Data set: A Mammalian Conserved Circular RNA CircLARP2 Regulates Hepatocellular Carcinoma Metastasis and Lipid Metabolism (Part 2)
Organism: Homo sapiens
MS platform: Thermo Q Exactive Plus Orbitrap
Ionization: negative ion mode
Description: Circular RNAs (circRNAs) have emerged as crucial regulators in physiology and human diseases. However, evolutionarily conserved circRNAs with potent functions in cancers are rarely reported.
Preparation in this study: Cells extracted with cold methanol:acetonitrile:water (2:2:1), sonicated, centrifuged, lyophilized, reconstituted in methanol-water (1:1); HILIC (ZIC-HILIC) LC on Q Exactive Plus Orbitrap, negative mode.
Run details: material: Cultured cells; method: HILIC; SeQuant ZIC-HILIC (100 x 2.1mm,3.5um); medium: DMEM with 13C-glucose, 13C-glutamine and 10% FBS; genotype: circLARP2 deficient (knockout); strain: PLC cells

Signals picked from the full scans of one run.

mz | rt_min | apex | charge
263.772 | 13.89 | 1.7e5 | -
525.293 | 13.89 | 1.5e5 | -
173.829 | 13.89 | 1.4e5 | -
260.902 | 13.90 | 7.9e5 | -
268.868 | 13.90 | 3.7e5 | -
202.858 | 13.90 | 2.1e5 | -
464.864 | 13.90 | 1.4e5 | -
201.859 | 13.90 | 8.9e5 | -
216.854 | 13.90 | 8.2e5 | -
100.926 | 13.90 | 6.3e5 | -
230.869 | 13.90 | 5.1e5 | -
198.864 | 13.90 | 4.0e5 | -
214.874 | 13.90 | 2.4e5 | -
197.856 | 13.90 | 2.0e5 | -
101.924 | 13.90 | 2.0e5 | -
232.897 | 13.90 | 1.7e5 | -
215.846 | 13.90 | 1.7e5 | -
522.284 | 13.90 | 1.6e5 | -
219.833 | 13.90 | 1.6e5 | -
215.882 | 13.90 | 1.5e5 | -
524.300 | 13.90 | 1.4e5 | -
222.841 | 13.91 | 9.2e5 | -
284.878 | 13.91 | 8.2e5 | 1
183.856 | 13.91 | 5.5e5 | -
198.932 | 13.91 | 4.6e5 | -
312.909 | 13.91 | 4.3e5 | 1
258.901 | 13.91 | 4.1e5 | -
225.798 | 13.91 | 3.8e5 | -
159.975 | 13.91 | 3.8e5 | -
328.890 | 13.91 | 3.3e5 | -
270.862 | 13.91 | 3.2e5 | 1
223.841 | 13.91 | 2.4e5 | -
396.877 | 13.91 | 2.1e5 | -
217.854 | 13.91 | 2.0e5 | -
300.851 | 13.91 | 1.7e5 | -
259.872 | 13.91 | 1.5e5 | -
164.998 | 13.91 | 6.4e5 | -
228.010 | 13.91 | 3.1e5 | -
248.902 | 13.91 | 2.5e5 | -
174.864 | 13.91 | 2.3e5 | -
228.842 | 13.91 | 2.2e5 | -
276.874 | 13.91 | 1.8e5 | -
230.891 | 13.91 | 1.7e5 | -
230.840 | 13.91 | 1.6e5 | -
226.963 | 13.91 | 1.4e5 | -
179.038 | 13.92 | 9.0e5 | -
198.832 | 13.92 | 7.9e5 | -
200.830 | 13.92 | 6.0e5 | -
246.075 | 13.92 | 5.9e5 | 2
129.936 | 13.92 | 5.6e5 | -
173.926 | 13.92 | 4.0e5 | -
246.886 | 13.92 | 3.6e5 | -
277.006 | 13.92 | 3.4e5 | -
241.793 | 13.92 | 2.0e5 | -
299.776 | 13.92 | 1.6e5 | -
333.898 | 13.92 | 2.1e5 | -
204.902 | 13.92 | 1.5e5 | -
184.916 | 13.92 | 1.5e5 | -
137.999 | 13.92 | 7.7e5 | -
298.988 | 13.92 | 4.9e5 | -
245.067 | 13.92 | 4.7e5 | 2
213.819 | 13.92 | 1.9e5 | -
145.924 | 13.92 | 1.9e5 | -
154.924 | 13.92 | 1.4e5 | -
232.764 | 13.93 | 5.3e5 | -
224.062 | 13.93 | 5.3e5 | 2
234.761 | 13.93 | 4.0e5 | -
230.766 | 13.93 | 3.6e5 | -
138.860 | 13.93 | 3.3e5 | -
110.934 | 13.93 | 1.8e5 | -
152.925 | 13.93 | 3.5e5 | -
210.950 | 13.93 | 2.7e5 | -
236.759 | 13.94 | 1.7e5 | -
108.935 | 13.94 | 3.4e5 | -
228.960 | 13.95 | 5.4e5 | -
256.955 | 13.95 | 5.1e5 | -
258.916 | 13.95 | 2.6e5 | -
182.954 | 13.95 | 2.3e5 | -
100.905 | 13.95 | 2.0e5 | -
142.896 | 13.95 | 1.9e5 | -
394.891 | 13.95 | 3.1e5 | -
326.904 | 13.95 | 2.8e5 | -
106.993 | 13.96 | 2.1e5 | -
388.874 | 13.97 | 2.0e5 | -
171.014 | 13.97 | 1.4e5 | -
134.988 | 13.98 | 4.9e5 | -
235.999 | 13.98 | 4.2e5 | -
445.832 | 13.98 | 1.6e5 | -
427.858 | 13.99 | 2.9e5 | -
297.900 | 13.99 | 2.1e5 | -
359.871 | 14.00 | 3.4e5 | -
207.967 | 14.00 | 2.7e5 | -
505.801 | 14.00 | 2.2e5 | -
163.978 | 14.00 | 1.7e5 | -
489.829 | 14.00 | 1.4e5 | -
192.009 | 14.00 | 1.5e5 | -
181.897 | 14.00 | 1.5e5 | -
253.919 | 14.00 | 1.5e5 | -
275.905 | 14.00 | 1.4e5 | -
267.910 | 14.00 | 1.4e5 | -
193.857 | 14.01 | 2.6e5 | -
142.983 | 14.01 | 1.8e5 | -
128.967 | 14.01 | 6.1e5 | -
231.918 | 14.01 | 5.2e5 | -
191.860 | 14.01 | 2.7e5 | -
156.998 | 14.01 | 2.5e5 | -
281.855 | 14.02 | 1.5e5 | -
363.893 | 14.02 | 1.5e5 | -
221.983 | 14.02 | 5.3e5 | -
434.893 | 14.02 | 3.0e5 | -
324.895 | 14.02 | 1.4e5 | -
550.799 | 14.02 | 1.4e5 | -
488.829 | 14.02 | 2.5e5 | -
237.924 | 14.02 | 1.6e5 | -
176.949 | 14.02 | 1.3e5 | -
193.952 | 14.03 | 6.4e5 | -
205.988 | 14.03 | 4.0e5 | -
219.951 | 14.03 | 3.8e5 | -
169.925 | 14.03 | 1.3e5 | -
203.886 | 14.03 | 6.8e5 | -
309.856 | 14.03 | 5.4e5 | -
443.831 | 14.03 | 3.4e5 | -
377.844 | 14.03 | 1.5e5 | -
213.915 | 14.04 | 6.1e5 | -
531.756 | 14.04 | 1.7e5 | -
184.993 | 14.04 | 1.4e5 | -
352.926 | 14.04 | 1.4e5 | -
156.962 | 14.04 | 1.4e5 | -
406.862 | 14.04 | 3.6e5 | -
276.989 | 14.04 | 2.9e5 | -
414.828 | 14.04 | 1.7e5 | -
204.980 | 14.04 | 1.5e5 | -
229.920 | 14.05 | 8.7e5 | -
250.982 | 14.05 | 3.2e5 | -
213.873 | 14.05 | 2.6e5 | -
149.962 | 14.05 | 2.4e5 | -
126.874 | 14.05 | 2.4e5 | -
159.896 | 14.05 | 2.1e5 | -
222.951 | 14.05 | 2.8e5 | -
241.946 | 14.06 | 6.7e5 | -
101.941 | 14.06 | 4.6e5 | -
131.951 | 14.06 | 2.0e5 | -
135.045 | 14.06 | 1.4e5 | -
322.767 | 14.06 | 1.4e5 | -
247.983 | 14.06 | 3.4e5 | -
184.957 | 14.06 | 3.0e5 | -
195.959 | 14.06 | 1.4e5 | -
195.913 | 14.06 | 1.3e5 | -
291.884 | 14.06 | 7.6e5 | -
122.894 | 14.06 | 7.5e5 | -
167.928 | 14.06 | 4.9e5 | -
424.818 | 14.06 | 2.6e5 | -
295.905 | 14.06 | 2.5e5 | -
124.891 | 14.06 | 2.1e5 | -
311.852 | 14.06 | 2.1e5 | -
159.860 | 14.06 | 1.7e5 | -
159.983 | 14.06 | 1.6e5 | -
146.931 | 14.06 | 1.6e5 | -
151.897 | 14.06 | 1.5e5 | -
306.859 | 14.07 | 1.9e5 | -
105.936 | 14.07 | 1.7e5 | -
420.841 | 14.07 | 7.5e5 | -
366.906 | 14.07 | 5.8e5 | 1
157.899 | 14.07 | 2.7e5 | -
212.988 | 14.08 | 2.8e5 | -
146.934 | 14.08 | 1.5e5 | -
191.867 | 14.08 | 1.4e5 | -
143.939 | 14.08 | 3.1e5 | -
328.845 | 14.08 | 1.7e5 | -
332.796 | 14.08 | 1.7e5 | -
463.768 | 14.09 | 2.6e5 | -
500.785 | 14.09 | 2.2e5 | -
482.812 | 14.09 | 2.0e5 | -
103.920 | 14.10 | 7.4e5 | -
117.936 | 14.10 | 2.7e5 | -
410.813 | 14.10 | 1.5e5 | -
378.778 | 14.10 | 1.8e5 | -
125.899 | 14.11 | 2.9e5 | -
383.851 | 14.11 | 1.7e5 | -
392.846 | 14.11 | 1.3e5 | -
143.884 | 14.12 | 3.7e5 | -
437.814 | 14.12 | 2.5e5 | -
395.781 | 14.13 | 2.9e5 | 1
143.935 | 14.13 | 4.5e5 | -
304.856 | 14.13 | 2.0e5 | -
153.912 | 14.13 | 1.8e5 | -
418.846 | 14.13 | 1.3e5 | -
199.899 | 14.14 | 6.5e5 | -
169.907 | 14.14 | 2.0e5 | -
301.885 | 14.14 | 1.5e5 | -
498.784 | 14.15 | 3.5e5 | 1
257.914 | 14.15 | 2.2e5 | -
191.108 | 14.15 | 1.3e5 | -
157.942 | 14.15 | 1.9e5 | -
189.870 | 14.16 | 9.0e5 | 1
278.853 | 14.16 | 8.2e5 | -
123.878 | 14.16 | 6.4e5 | -
163.941 | 14.16 | 5.4e5 | -
219.863 | 14.16 | 5.2e5 | -
261.851 | 14.16 | 5.2e5 | 1
142.946 | 14.16 | 3.1e5 | -
365.884 | 14.16 | 2.6e5 | -
173.871 | 14.16 | 2.2e5 | -
211.831 | 14.16 | 2.1e5 | -
324.859 | 14.16 | 2.1e5 | -
312.739 | 14.16 | 2.0e5 | -
187.929 | 14.16 | 2.0e5 | -
268.824 | 14.16 | 1.7e5 | -
237.930 | 14.16 | 1.5e5 | -
118.030 | 14.16 | 9.2e5 | -
356.831 | 14.16 | 3.6e5 | -
314.736 | 14.16 | 3.0e5 | -
133.907 | 14.17 | 2.2e5 | -
492.771 | 14.18 | 2.3e5 | -
123.902 | 14.18 | 7.8e5 | -
161.926 | 14.18 | 4.0e5 | -
346.840 | 14.18 | 1.5e5 | -
114.951 | 14.19 | 7.7e5 | -
344.822 | 14.19 | 1.6e5 | -
165.844 | 14.20 | 5.3e5 | -
205.936 | 14.20 | 4.0e5 | -
177.845 | 14.20 | 8.3e5 | -
342.825 | 14.20 | 4.0e5 | -
350.858 | 14.20 | 3.4e5 | -
157.863 | 14.20 | 2.6e5 | -
198.808 | 14.20 | 1.8e5 | -
196.811 | 14.20 | 1.7e5 | -
136.894 | 14.20 | 1.4e5 | -
424.784 | 14.20 | 2.2e5 | -
123.902 | 14.23 | 7.2e5 | -
208.935 | 14.23 | 1.9e5 | -
223.902 | 14.23 | 1.9e5 | -
233.931 | 14.24 | 5.2e5 | -
203.844 | 14.24 | 3.1e5 | -
135.946 | 14.24 | 1.7e5 | -
114.951 | 14.25 | 6.9e5 | -
142.946 | 14.27 | 2.8e5 | -
100.933 | 14.27 | 8.7e5 | -
236.930 | 14.29 | 3.3e5 | -
201.932 | 14.31 | 2.3e5 | -
315.864 | 14.32 | 3.2e5 | -
199.936 | 14.32 | 2.2e5 | -
114.951 | 14.32 | 7.2e5 | -
150.983 | 14.33 | 4.3e5 | -
142.946 | 14.33 | 2.5e5 | -
181.839 | 14.34 | 2.5e5 | -
127.015 | 14.34 | 6.1e5 | -
179.842 | 14.35 | 6.8e5 | -
201.802 | 14.45 | 8.3e5 | -
193.815 | 14.45 | 4.6e5 | -
185.875 | 14.45 | 1.5e5 | -
150.983 | 14.59 | 2.7e5 | -
150.983 | 14.62 | 2.8e5 | -
150.983 | 14.74 | 2.5e5 | -
142.946 | 14.80 | 1.8e5 | -
150.983 | 14.82 | 2.7e5 | -
132.868 | 14.87 | 8.0e5 | -
118.030 | 14.89 | 5.6e5 | -
150.983 | 14.94 | 2.5e5 | -
150.983 | 15.12 | 2.3e5 | -
132.868 | 15.13 | 6.4e5 | -
150.983 | 15.15 | 1.9e5 | -
150.983 | 15.22 | 1.9e5 | -
150.983 | 15.26 | 1.9e5 | -
150.983 | 15.28 | 2.2e5 | -
132.868 | 15.36 | 4.5e5 | -
132.868 | 15.44 | 4.6e5 | -
